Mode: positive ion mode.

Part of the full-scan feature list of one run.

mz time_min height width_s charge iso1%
118.946 0.32 3.8e1 12 - -
186.961 0.34 3.9e1 4 - -
158.967 0.42 1.2e2 26 - -
186.964 0.45 4.6e1 20 - -
145.936 0.54 3.8e1 5 - -
128.958 0.59 5.6e1 9 - -
118.947 0.62 4.6e1 19 - -
112.115 0.68 5.3e1 4 - -
129.144 0.69 5.5e1 4 - -
151.041 0.71 1.4e2 5 - -
654.855 0.71 1.1e2 3 - -
222.914 0.71 7.9e1 3 - -
105.007 0.71 5.8e1 4 - -
670.834 0.71 5.8e1 3 - -
133.004 0.71 5.4e1 4 - -
224.914 0.71 5.4e1 4 - -
129.030 0.71 5.3e1 5 - -
255.946 0.71 4.7e1 4 - -
128.025 0.72 1.7e2 4 - -
224.999 0.72 1.6e2 4 - -
225.994 0.72 1.5e2 4 - -
202.977 0.72 1.4e2 4 - -
201.982 0.72 1.3e2 4 - -
382.933 0.72 1.2e2 4 - -
263.941 0.72 1.2e2 4 - -
639.886 0.72 1.2e2 3 - -
268.953 0.72 1.2e2 4 - -
384.934 0.72 1.1e2 4 - -
214.922 0.72 1.1e2 3 - -
442.881 0.72 1.0e2 3 1 32
398.911 0.72 9.1e1 3 - -
656.855 0.72 9.0e1 3 - -
556.858 0.72 8.8e1 3 - -
265.939 0.72 8.2e1 4 - -
183.970 0.72 8.0e1 3 - -
123.046 0.72 7.6e1 3 - -
540.886 0.72 7.5e1 3 - -
410.926 0.72 7.2e1 2 - -
427.904 0.72 7.0e1 4 - -
314.930 0.72 6.5e1 3 - -
526.907 0.72 5.8e1 3 - -
110.270 0.72 5.6e1 3 - -
672.833 0.72 5.1e1 3 - -
399.908 0.72 4.8e1 4 - -
153.956 0.72 4.6e1 4 - -
130.023 0.72 4.0e1 4 - -
114.992 0.73 1.5e2 5 - -
312.925 0.73 1.5e2 3 - -
184.966 0.73 1.1e2 4 - -
239.973 0.73 8.9e1 3 - -
383.935 0.73 7.1e1 3 - -
400.910 0.73 7.0e1 3 - -
328.901 0.73 6.7e1 4 - -
428.902 0.73 6.6e1 3 - -
100.030 0.73 6.5e1 4 - -
151.958 0.73 6.1e1 3 - -
270.954 0.73 6.1e1 4 - -
269.953 0.73 5.6e1 3 - -
267.934 0.73 5.1e1 4 - -
105.970 0.73 4.9e1 3 - -
524.899 0.73 4.0e1 4 - -
226.910 0.73 4.0e1 3 - -
116.991 0.73 3.9e1 4 - -
149.960 0.74 9.2e1 5 - -
1048.492 0.78 1.6e2 4 - -
294.852 0.79 1.6e2 3 - -
291.859 0.79 1.6e2 3 - -
1218.391 0.79 1.2e2 2 - -
376.812 0.79 1.1e2 5 - -
1135.426 0.79 9.0e1 2 - -
1038.464 0.80 1.3e2 2 - -
1005.497 0.80 7.2e1 3 - -
222.036 0.83 1.4e2 2 - -
133.067 0.84 7.5e1 7 - -
275.856 0.84 6.7e1 2 - -
174.900 0.85 1.2e2 5 - -
131.058 0.85 8.5e1 4 - -
105.117 0.85 1.1e2 4 - -
104.361 0.85 1.0e2 2 - -
134.053 0.85 5.4e1 3 - -
102.058 0.86 1.1e2 4 - -
159.081 0.87 1.5e2 3 - -
379.067 0.87 3.9e1 6 - -
564.219 0.88 8.5e1 2 - -
301.052 0.90 4.5e1 4 - -
246.067 0.91 1.5e2 4 - -
1067.302 0.92 8.8e1 3 - -
343.128 0.93 1.7e2 4 - -
441.103 0.93 1.4e2 2 - -
739.163 0.93 1.4e2 3 - -
652.237 0.93 1.4e2 4 - -
360.153 0.93 1.3e2 4 - -
448.170 0.93 1.0e2 2 - -
1047.285 0.93 1.0e2 2 - -
705.177 0.93 8.7e1 3 - -
475.181 0.93 8.6e1 2 - -
505.178 0.93 8.4e1 2 - -
522.207 0.93 7.2e1 4 - -
820.075 0.93 7.1e1 3 - -
1166.271 0.93 6.8e1 3 - -
247.064 0.93 5.9e1 6 - -
638.218 0.93 5.2e1 2 - -
134.049 0.93 5.1e1 6 - -
174.044 0.93 5.0e1 4 - -
145.055 0.94 1.7e2 4 - -
476.166 0.94 1.4e2 3 - -
177.046 0.94 1.4e2 3 - -
163.065 0.94 1.3e2 3 - -
141.023 0.94 1.3e2 2 - -
837.132 0.94 1.3e2 3 - -
265.024 0.94 8.5e1 5 - -
804.108 0.94 8.1e1 2 - -
133.063 0.94 7.6e1 8 - -
337.095 0.94 7.1e1 3 - -
157.020 0.94 6.0e1 7 - -
377.054 0.94 5.8e1 2 - -
143.040 0.94 5.3e1 5 - -
365.102 0.95 1.0e2 3 - -
499.956 0.95 9.6e1 3 - -
307.093 0.95 8.5e1 4 - -
189.046 0.95 7.4e1 5 - -
495.024 0.95 7.4e1 8 - -
115.044 0.95 6.9e1 6 - -
397.050 0.96 5.2e1 9 - -
130.091 0.96 7.4e1 3 - -
219.031 0.97 5.8e1 5 - -
277.037 0.99 1.5e2 6 - -
230.996 0.99 8.5e1 5 - -
460.208 0.99 6.6e1 3 - -
118.090 1.00 1.5e2 4 - -
230.999 1.00 9.6e1 9 - -
778.068 1.01 5.5e1 5 - -
396.039 1.01 3.9e1 4 - -
495.014 1.03 5.3e1 6 - -
756.075 1.06 8.1e1 8 - -
437.956 1.07 5.0e1 9 - -
157.017 1.08 4.5e1 12 - -
280.092 1.09 7.8e1 4 - -
335.000 1.11 3.8e1 4 - -
620.006 1.12 6.4e1 10 - -
189.047 1.12 4.7e1 8 - -
543.138 1.13 7.1e1 4 - -
677.067 1.17 5.8e1 11 1 30
335.012 1.17 4.1e1 4 - -
280.092 1.18 1.0e2 3 - -
360.044 1.18 4.9e1 14 - -
320.046 1.18 6.2e1 9 - -
705.078 1.19 9.3e1 9 1 36
334.009 1.20 1.5e2 13 - -
177.046 1.20 8.0e1 7 - -
810.948 1.20 4.7e1 12 - -
589.999 1.20 4.7e1 6 - -
340.089 1.20 4.3e1 13 - -
310.096 1.21 1.1e2 7 - -
141.022 1.21 9.6e1 5 - -
304.046 1.21 6.2e1 9 - -
319.048 1.21 6.1e1 19 - -
230.990 1.21 4.2e1 4 - -
256.090 1.22 9.3e1 5 - -
677.078 1.22 5.2e1 5 - -
124.043 1.23 8.4e1 5 - -
693.044 1.23 4.9e1 5 - -
263.024 1.24 8.7e1 4 - -
335.004 1.24 3.9e1 4 - -
182.035 1.28 1.1e2 4 - -
277.039 1.30 1.1e2 3 1 14
356.162 1.30 6.6e1 2 - -
115.042 1.30 5.5e1 3 - -
162.082 1.30 4.5e1 3 - -
219.103 1.30 4.3e1 3 - -
652.028 1.31 4.9e1 5 - -
620.003 1.31 4.3e1 4 - -
302.143 1.31 3.9e1 3 - -
693.042 1.33 4.4e1 8 1 37
334.012 1.34 1.6e2 8 - -
304.049 1.34 7.6e1 9 - -
333.001 1.35 1.7e2 10 - -
277.036 1.38 5.9e1 3 - -
620.011 1.38 3.9e1 4 - -
707.082 1.40 4.8e1 4 - -
705.083 1.41 1.6e2 9 - -
277.040 1.41 7.2e1 8 1 13
150.063 1.42 1.6e2 6 - -
133.036 1.43 9.1e1 5 - -
162.026 1.43 8.9e1 6 - -
721.050 1.43 7.6e1 7 - -
158.967 1.43 6.3e1 17 - -
233.064 1.44 1.2e2 4 - -
133.039 1.44 9.5e1 6 - -
721.039 1.44 6.3e1 8 - -
707.072 1.44 4.9e1 6 - -
816.164 1.44 3.9e1 3 - -
340.086 1.45 1.0e2 7 - -
1080.064 1.45 5.3e1 6 - -
615.175 1.45 5.1e1 3 - -
233.067 1.45 1.2e2 8 - -
308.527 1.45 6.9e1 5 - -
664.121 1.46 1.0e2 4 - -
141.964 1.46 9.9e1 34 - -
251.074 1.48 7.8e1 7 - -
667.128 1.48 4.5e1 8 - -
482.109 1.49 1.7e2 7 1 24
1080.077 1.49 5.3e1 7 - -
1024.147 1.49 4.1e1 4 - -
1023.148 1.51 7.5e1 5 - -
454.991 1.54 4.6e1 11 - -
362.973 1.55 5.3e1 3 - -
663.085 1.56 7.9e1 5 - -
695.037 1.56 5.6e1 4 - -
335.014 1.57 4.7e1 8 - -
413.965 1.58 7.9e1 18 - -
694.043 1.58 5.9e1 7 - -
412.958 1.58 4.2e1 11 - -
576.017 1.59 1.1e2 10 - -
663.079 1.59 1.0e2 6 - -
302.075 1.59 5.2e1 11 - -
567.045 1.59 4.3e1 4 - -
415.968 1.60 5.6e1 11 - -
677.074 1.61 1.5e2 9 1 36
287.975 1.61 1.3e2 10 - -
145.055 1.61 5.0e1 6 - -
757.032 1.61 4.1e1 8 - -
693.039 1.62 1.5e2 8 - -
1052.070 1.62 1.5e2 7 1 48
692.031 1.62 8.4e1 9 - -
719.072 1.62 7.9e1 8 - -
282.092 1.62 5.0e1 8 - -
661.104 1.62 4.7e1 5 - -
397.999 1.62 8.3e1 10 - -
1102.070 1.62 5.0e1 8 - -
1022.103 1.62 4.8e1 5 - -
413.968 1.64 9.4e1 7 - -
415.963 1.64 4.5e1 7 - -
304.050 1.67 9.8e1 13 1 19
130.054 1.68 9.8e1 14 - -
228.973 1.70 1.2e2 4 - -
326.972 1.70 8.1e1 5 - -
256.970 1.70 4.9e1 4 - -
228.014 1.70 3.9e1 4 - -
298.017 1.71 4.6e1 4 - -
128.954 1.78 4.7e1 6 - -
270.103 1.79 7.8e1 4 - -
124.043 1.79 5.1e1 5 - -
233.120 1.80 4.3e1 4 - -
186.963 1.82 4.3e1 9 - -
333.145 1.84 1.3e2 3 - -
322.111 1.84 7.6e1 5 - -
309.034 1.84 4.5e1 3 1 21
349.094 1.87 4.3e1 4 - -
308.091 1.88 1.6e2 4 - -
312.138 1.88 1.0e2 3 - -
136.079 1.88 5.6e1 5 - -
484.122 1.89 1.6e2 4 1 19
165.059 1.89 9.8e1 5 - -
355.083 1.89 7.6e1 3 - -
320.095 1.89 4.8e1 3 - -
538.129 1.89 4.5e1 4 - -
328.137 1.89 4.3e1 6 - -
166.078 1.90 6.3e1 2 - -
241.159 1.90 5.1e1 8 - -
170.052 1.90 4.6e1 4 - -
414.165 1.95 5.4e1 2 - -
265.090 1.96 7.3e1 4 - -
186.964 1.96 4.7e1 5 - -
241.163 2.00 4.2e1 6 - -
186.962 2.00 4.6e1 7 - -
412.162 2.01 6.8e1 3 1 10
164.080 2.03 1.1e2 3 - -
180.078 2.03 3.8e1 3 - -
116.075 2.04 6.5e1 3 - -
286.102 2.05 6.0e1 3 - -
141.964 2.11 1.4e2 50 - -
128.959 2.15 5.9e1 8 - -
102.016 2.16 4.2e1 11 - -
210.084 2.17 4.4e1 3 - -
124.043 2.18 1.2e2 3 - -
186.963 2.20 6.1e1 11 - -
282.160 2.23 1.2e2 3 - -
582.162 2.23 7.9e1 4 - -
145.055 2.23 4.2e1 5 - -
307.093 2.23 3.8e1 4 - -
347.015 2.24 6.1e1 4 - -
348.025 2.24 4.2e1 3 - -
132.051 2.25 8.2e1 3 1 11
319.050 2.26 9.2e1 5 - -
303.090 2.26 8.3e1 6 - -
233.990 2.26 7.0e1 5 - -
233.987 2.27 5.7e1 4 - -
540.131 2.30 1.1e2 3 - -
128.956 2.33 7.2e1 44 - -
102.017 2.35 4.5e1 19 - -
130.013 2.38 4.2e1 39 - -
191.038 2.39 6.7e1 2 - -
208.066 2.39 5.6e1 2 - -
508.159 2.41 4.7e1 4 - -
192.071 2.42 1.6e2 2 - -
303.993 2.42 4.2e1 3 - -
117.041 2.42 4.1e1 3 - -
343.048 2.43 7.3e1 3 - -
396.026 2.43 4.3e1 2 - -
125.027 2.44 9.7e1 3 1 6
138.060 2.44 6.1e1 3 - -
143.041 2.44 3.9e1 6 - -
186.963 2.48 6.5e1 16 - -
886.017 2.51 7.1e1 4 1 53
750.050 2.52 9.3e1 2 - -
312.078 2.52 8.9e1 3 - -
127.043 2.52 6.4e1 4 - -
182.036 2.52 4.5e1 4 - -
445.990 2.52 4.3e1 5 - -
460.961 2.53 1.6e2 3 - -
408.046 2.53 6.2e1 4 - -
870.003 2.53 4.7e1 4 - -
465.966 2.54 4.4e1 3 - -
454.171 2.55 8.6e1 2 - -
485.218 2.56 1.6e2 3 - -
167.097 2.56 1.5e2 3 - -
121.089 2.56 9.8e1 2 - -
344.085 2.60 5.1e1 4 - -
358.094 2.62 7.5e1 6 - -
384.119 2.63 1.3e2 2 - -
686.078 2.63 7.3e1 2 - -
341.048 2.63 5.8e1 3 - -
412.037 2.63 4.5e1 4 - -
158.085 2.64 1.5e2 4 1 11
371.006 2.64 1.5e2 3 - -
155.038 2.64 1.1e2 3 - -
657.130 2.64 5.2e1 3 - -
195.130 2.65 4.0e1 3 - -
137.029 2.65 3.9e1 3 - -
162.062 2.66 5.7e1 3 - -
186.964 2.68 5.4e1 10 - -
220.124 2.70 1.7e2 2 - -
282.985 2.74 8.5e1 3 - -
283.086 2.81 7.8e1 3 - -
174.974 2.81 7.7e1 2 - -
278.127 2.82 5.1e1 3 - -
400.147 2.82 9.3e1 3 - -
238.099 2.82 8.5e1 4 - -
188.115 2.82 8.1e1 2 - -
186.962 2.87 6.3e1 13 - -
192.148 2.90 1.5e2 2 - -
128.957 2.93 7.6e1 9 - -
186.966 2.94 5.8e1 5 - -
284.999 2.97 8.8e1 3 - -
405.065 2.97 5.5e1 2 - -
286.005 2.98 5.6e1 4 - -
130.013 3.00 5.0e1 39 - -
239.154 3.02 7.3e1 4 - -
102.017 3.03 4.4e1 21 - -
298.104 3.05 1.0e2 3 - -
141.964 3.11 9.9e1 47 - -
186.963 3.11 7.0e1 16 1 14
334.042 3.14 1.4e2 2 - -
342.177 3.14 4.9e1 3 - -
117.095 3.15 6.8e1 3 - -
349.112 3.15 5.2e1 3 - -
158.087 3.22 6.0e1 2 - -
128.956 3.26 6.4e1 15 - -
950.033 3.32 5.2e1 3 - -
370.118 3.33 1.6e2 3 1 35
208.069 3.33 1.6e2 3 - -
239.053 3.33 6.7e1 3 - -
393.079 3.33 6.1e1 4 - -
498.179 3.34 1.4e2 3 - -
467.076 3.34 1.2e2 4 - -
367.099 3.34 4.3e1 4 - -
185.125 3.34 4.2e1 3 - -
504.992 3.35 5.4e1 2 - -
401.113 3.35 4.9e1 3 - -
440.046 3.42 1.6e2 3 - -
404.158 3.42 1.0e2 3 - -
102.016 3.43 4.0e1 13 - -
125.027 3.43 3.9e1 3 - -
369.122 3.53 1.2e2 4 1 17
757.218 3.53 1.1e2 3 1 34
186.963 3.57 7.0e1 18 - -
141.964 3.62 1.0e2 90 - -
102.017 3.64 4.9e1 16 - -
125.028 3.68 7.8e1 3 - -
207.071 3.71 6.6e1 6 - -
648.079 3.72 7.8e1 3 - -
400.008 3.73 3.8e1 4 - -
385.058 3.74 1.1e2 2 - -
405.223 3.74 7.4e1 3 - -
649.078 3.74 6.7e1 4 - -
1141.219 3.74 4.5e1 3 - -
401.019 3.74 4.1e1 4 - -
154.988 3.78 4.3e1 6 - -
409.114 3.81 1.6e2 3 1 20
673.125 3.81 1.6e2 4 - -
811.207 3.81 9.5e1 3 - -
602.094 3.81 8.2e1 3 - -
233.093 3.81 7.5e1 3 - -
174.976 3.81 7.1e1 4 - -
599.157 3.81 6.4e1 3 - -
459.065 3.81 5.0e1 2 - -
175.045 3.82 1.2e2 2 - -
207.423 3.82 1.2e2 2 - -
325.116 3.82 9.6e1 4 - -
